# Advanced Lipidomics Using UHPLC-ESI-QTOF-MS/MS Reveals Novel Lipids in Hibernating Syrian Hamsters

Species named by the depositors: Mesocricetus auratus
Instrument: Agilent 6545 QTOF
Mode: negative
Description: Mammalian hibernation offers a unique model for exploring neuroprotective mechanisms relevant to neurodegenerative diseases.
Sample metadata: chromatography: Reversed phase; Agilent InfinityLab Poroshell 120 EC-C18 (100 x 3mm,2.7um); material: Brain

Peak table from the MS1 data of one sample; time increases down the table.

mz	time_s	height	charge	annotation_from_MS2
255.232	40	1.4e4	1
303.083	40	9.8e4	1
285.073	40	5.2e4	1
96.009	40	4.9e3	-
325.064	40	4.1e3	1
500.082	40	5.1e3	-
195.992	41	1.1e4	-
188.057	41	5.8e3	-
128.035	42	9.7e4	-
122.969	42	8.8e4	-
174.041	42	6.8e4	-
152.002	42	4.4e4	-
100.968	42	2.7e4	-
146.046	42	1.5e4	1
133.014	42	1.2e4	-
115.003	42	1.2e4	-
79.957	42	1.2e4	-
94.981	42	7.6e3	-
117.019	42	6.0e3	-
131.034	42	5.9e3	-
240.018	42	5.2e3	-
105.019	42	5.1e3	-
115.040	42	5.1e3	-
87.045	42	4.8e3	-
314.018	42	4.8e3	-
161.045	42	4.6e3	-
173.081	42	4.4e3	-
123.968	42	4.3e3	-
99.045	42	4.2e3	-
115.076	42	4.1e3	-
159.066	42	3.8e3	-
114.020	42	3.7e3	-
168.973	42	3.7e3	-
187.072	44	6.7e4	-
132.030	44	1.5e4	-
102.056	44	1.2e4	-
85.029	44	7.2e3	-
203.092	44	6.1e3	-
111.045	44	5.6e3	-
87.008	44	5.2e3	-
129.019	44	4.5e3	-
83.050	44	4.0e3	-
89.025	45	1.4e5	1
118.993	45	8.5e4	-
162.982	45	3.9e4	-
179.056	45	3.5e4	-
88.041	45	3.0e4	-
124.007	45	2.5e4	-
112.986	45	1.3e4	-
955.971	45	1.0e4	1
1083.896	45	5.3e3	-
113.024	45	4.7e3	-
267.074	45	4.7e3	-
1081.899	45	4.6e3	-
1083.984	45	4.3e3	-
141.017	46	3.8e4	-
145.062	46	3.3e4	1
59.014	46	1.5e4	-
112.051	46	7.1e3	-
156.991	46	6.9e3	-
114.056	46	6.6e3	-
172.025	46	5.3e3	-
189.113	47	2.6e4	1
111.020	47	1.7e4	-
145.087	47	1.3e4	1
118.051	47	1.2e4	-
151.026	47	9.5e3	-
104.035	47	8.7e3	-
127.051	47	3.9e3	-
169.087	48	1.6e4	1
171.102	48	1.3e4	-
130.087	48	1.2e4	-
125.097	48	1.1e4	1
159.102	48	4.6e3	-
99.081	48	4.3e3	-
381.191	49	1.8e4	1
365.196	49	1.3e4	1
195.102	49	9.6e3	-
85.008	49	6.2e3	-
383.207	49	6.0e3	1
164.071	49	5.7e3	-
228.124	49	5.4e3	-
363.181	49	5.3e3	1
135.030	50	1.6e4	-
173.118	50	1.5e4	-
291.146	50	7.1e3	-
367.212	50	6.1e3	1
347.186	50	4.9e3	1
185.118	51	9.7e3	1
197.118	51	5.8e3	1
187.134	52	1.3e4	-
349.202	52	1.0e4	1
287.150	52	7.4e3	-
353.233	52	5.1e3	1
129.092	52	4.1e3	-
351.217	53	1.4e4	1
307.191	53	1.1e4	1
225.113	53	7.8e3	1
207.102	53	7.7e3	-
138.019	53	5.6e3	-
183.102	53	5.5e3	-
293.176	53	4.9e3	1
325.200	53	4.2e3	1
243.124	53	3.9e3	-
211.134	54	1.7e4	1
167.144	54	5.5e3	-
281.175	54	3.8e3	1
329.233	55	1.7e4	1
345.228	55	7.9e3	1
143.107	55	6.2e3	-
333.207	55	5.3e3	1
237.149	56	4.8e3	-
115.004	56	4.0e3	-
327.217	57	7.1e3	1
133.014	57	5.4e3	-
295.191	57	4.0e3	1
313.238	58	4.0e4	1
311.223	58	3.7e4	1
179.071	58	8.5e3	-
335.222	58	4.6e3	1
299.222	58	3.7e3	-	C17H31O4-
309.207	60	8.4e4	1
157.123	60	2.5e4	1
267.196	64	1.2e4	1
269.212	64	1.8e4	1
473.218	64	1.1e4	1
171.139	67	4.2e3	1
283.228	68	1.8e4	1
281.212	69	9.8e3	1
445.295	69	7.5e3	1
293.212	70	1.6e4	1
494.288	73	4.0e3	1
297.244	75	2.1e5	1
313.238	81	6.1e4	1
297.244	82	3.0e5	1
295.228	82	2.0e5	1
267.196	85	5.2e3	1
199.170	89	1.9e4	1
445.296	92	3.2e4	1
257.212	92	3.9e3	-
269.212	94	1.3e4	1
429.299	97	4.8e3	1
537.283	98	5.0e3	1
341.269	98	3.7e3	-
445.296	101	7.1e3	1
297.243	103	4.8e4	1
122.969	103	1.7e4	-
269.212	104	8.2e3	1
325.275	104	8.9e3	1
283.228	104	6.1e3	1
323.259	106	7.6e3	1
213.186	107	6.0e3	1
431.316	108	1.2e4	1
449.327	111	9.9e3	1
271.228	112	1.4e4	1
608.356	112	5.1e3	1
295.227	113	2.1e4	-
296.231	115	4.2e3	-
552.294	118	5.2e3	1
342.264	119	4.0e3	1
297.243	123	2.9e4	1
168.972	124	3.6e3	-
713.351	125	4.2e3	1
449.327	127	5.8e3	1
100.968	129	1.6e4	-
227.201	130	1.0e5	1
624.315	131	9.1e3	1
520.304	133	6.3e3	1
285.243	137	4.2e3	1
297.243	138	1.5e4	1
253.218	143	2.2e5	1
423.251	143	2.9e4	1
565.314	143	6.4e3	1
327.233	145	1.4e4	1
449.267	145	8.4e3	1
554.345	145	5.9e3	1
313.238	147	5.9e3	1
241.217	149	9.8e3	1
452.278	150	5.3e3	1
297.243	151	1.2e4	1
394.296	151	3.8e3	1
437.267	151	7.4e3	1
361.259	151	4.7e3	1
449.267	153	1.7e4	1
303.233	155	5.7e4	1
241.217	156	8.9e4	1
554.346	156	3.0e4	1
443.301	159	6.8e3	1
361.259	160	1.9e4	1
59.014	160	1.2e4	-
227.201	160	6.4e3	1
279.233	161	5.2e4	1
463.282	161	6.0e3	1
478.293	162	3.5e4	1
299.258	162	1.9e4	1
447.311	162	1.4e4	1
452.278	162	1.3e4	1
398.265	163	4.4e3	-
390.268	165	4.1e3	1
580.361	167	8.4e3	1
580.325	167	1.2e4	1
594.341	167	1.2e4	1
469.317	167	5.5e3	1
370.296	168	5.5e3	1
267.233	171	2.0e5	1
478.293	172	1.5e4	1
599.320	172	6.2e3	1
524.299	174	7.7e3	1
305.248	180	5.0e3	1
368.316	183	4.5e3	1
353.215	184	3.8e3	1
255.235	185	2.5e6	1
337.236	185	1.9e4	1
511.473	185	1.2e4	1
419.238	185	4.9e3	1
371.280	191	4.0e3	1
358.296	191	1.7e4	1
59.014	191	5.2e3	-
451.283	192	2.5e4	1
545.369	194	3.9e3	1
281.251	196	2.9e6	1
363.251	196	2.4e4	1
563.504	196	1.7e4	1
341.269	196	7.3e3	1
445.254	196	6.0e3	1
379.231	196	5.9e3	1
585.486	196	4.4e3	1
431.316	199	1.2e4	1
331.264	199	6.9e3	-
606.546	200	3.7e3	1
384.312	202	3.5e4	1
457.317	202	4.5e3	1
59.014	204	5.9e4	1
349.275	204	8.2e3	1
365.246	204	5.3e3	1
611.525	204	4.0e3	1
389.292	204	3.1e5	1
269.248	205	3.1e4	1
582.377	207	1.1e4	1
471.333	209	4.0e4	1
506.325	209	2.3e4	1
517.335	209	6.7e3	1
269.248	212	1.0e5	1
365.246	212	1.3e4	1
599.525	212	6.0e3	1
277.184	212	5.2e3	1
397.274	212	4.8e3	-
305.215	212	3.8e3	1
389.292	213	1.3e6	1
59.014	213	3.6e5	1
480.310	213	4.6e4	1
349.275	213	3.0e4	1
375.272	213	7.9e3	1
562.312	213	4.7e3	1
291.199	213	4.5e3	1
423.270	213	4.3e3	1
475.342	215	4.3e3	-
307.264	216	2.6e4	1
373.307	217	4.0e3	1
491.337	218	6.5e3	1
506.324	218	5.2e3	-
415.307	221	3.2e4	1
295.264	221	2.5e4	1
242.176	223	8.9e3	1
493.353	223	4.0e3	1
940.000	225	1.1e4	1
403.306	228	1.2e4	1
475.342	230	7.0e3	1
83.025	230	4.5e3	-
464.314	233	5.4e3	-
242.176	235	1.2e4	1
157.123	235	5.0e3	1
403.307	236	4.5e4	1
59.014	236	1.5e4	-
627.556	237	5.7e3	1
283.267	238	2.8e6	1
365.267	238	2.7e4	1
567.535	238	1.2e4	1
447.270	238	7.3e3	1
381.247	238	5.9e3	1
589.517	238	5.1e3	1
691.553	238	4.1e3	1
671.520	238	3.7e3	-
493.353	240	1.0e4	1
433.332	240	7.4e3	1
495.368	240	6.3e3	1
717.603	240	4.1e3	1
387.324	241	1.0e4	1
386.327	241	5.7e3	-
611.574	241	4.0e3	-
587.380	241	4.0e3	1
413.306	244	7.6e3	1
309.281	245	7.1e5	1
391.283	245	4.3e3	1
399.311	249	1.7e4	1
417.323	252	1.0e6	1
59.014	252	1.1e5	1
393.277	252	2.1e4	1
377.307	252	1.4e4	1
641.572	252	1.0e4	1
613.541	252	5.4e3	1
475.343	255	4.2e4	1
297.279	255	4.1e3	-
493.353	256	1.5e4	1
443.337	257	7.4e3	1
377.307	258	1.9e4	1
417.325	259	2.7e6	1
59.014	259	7.0e5	1
393.278	259	6.5e4	1
403.304	259	1.6e4	1
122.969	259	1.5e4	-
325.184	259	1.0e4	1
425.306	259	1.0e4	1
723.596	259	9.7e3	1
311.168	259	9.6e3	1
339.199	259	8.3e3	1
141.017	259	7.9e3	-
335.295	259	7.4e3	1
423.310	259	6.9e3	-
441.264	259	6.6e3	1
613.541	259	5.9e3	1
451.302	259	4.8e3	1
85.007	259	4.4e3	-
424.310	259	3.7e3	-
277.184	260	1.1e4	1
291.199	260	9.6e3	1
305.215	260	7.8e3	1
431.316	260	6.9e3	1
477.358	262	5.5e3	1
297.279	264	2.8e4	1
495.368	264	5.6e3	1
401.337	264	5.3e3	1
443.337	265	2.1e4	1
465.307	265	7.8e3	1
511.340	266	1.7e4	1
467.303	266	1.5e4	1
459.326	266	6.5e3	1
409.277	266	4.6e3	1
100.933	267	1.2e4	-
510.342	267	6.3e3	-
323.295	269	7.0e3	1
310.275	270	5.7e3	-
477.358	276	7.9e3	1
431.337	281	1.4e4	1
703.490	287	5.0e3	1
311.296	287	8.6e4	1
401.327	287	8.6e3	1
337.311	292	1.1e5	1
98.972	295	1.9e4	-
445.353	296	2.4e4	1
834.586	296	9.9e3	1
920.612	300	4.4e3	1
477.358	301	3.8e3	1
1063.026	302	8.5e3	2
1074.017	302	6.2e3	2
638.536	302	6.1e3	1
654.530	302	5.1e3	1
657.505	302	4.9e3	1
363.326	303	7.0e3	1
445.354	305	2.1e5	1
59.014	305	2.3e4	-
421.308	305	5.7e3	1
405.338	305	3.8e3	1
471.369	309	8.3e3	1
636.520	309	4.2e3	1
834.585	310	1.2e4	1
850.581	310	1.1e4	1
112.986	315	4.0e3	-
325.311	315	1.0e4	1
832.570	317	3.7e3	-
351.326	319	1.9e4	1
468.282	325	4.1e3	-
61.989	326	4.9e3	-
928.469	326	4.0e3	2
917.479	331	1.1e4	2
778.514	334	6.5e3	1
804.529	345	6.4e3	1
339.326	348	2.9e4	1
365.342	352	2.4e4	1
857.518	360	8.3e3	1
473.385	367	1.6e4	1
1544.866	371	7.9e3	1
822.541	382	4.3e4	1
119.036	385	5.0e3	-
353.342	387	6.8e3	-
733.481	388	1.0e4	1
659.465	394	1.5e4	1
806.547	396	1.3e5	1
888.548	396	3.7e3	1
709.481	403	1.3e4	1
78.966	409	5.1e3	-
940.000	409	1.1e4	-
685.480	413	6.2e3	1
836.538	416	4.1e3	1
835.533	417	8.4e3	-
808.561	424	1.7e4	1
568.494	426	6.5e3	1
83.025	426	5.1e3	-
367.358	431	1.8e4	1
761.581	431	1.2e4	-
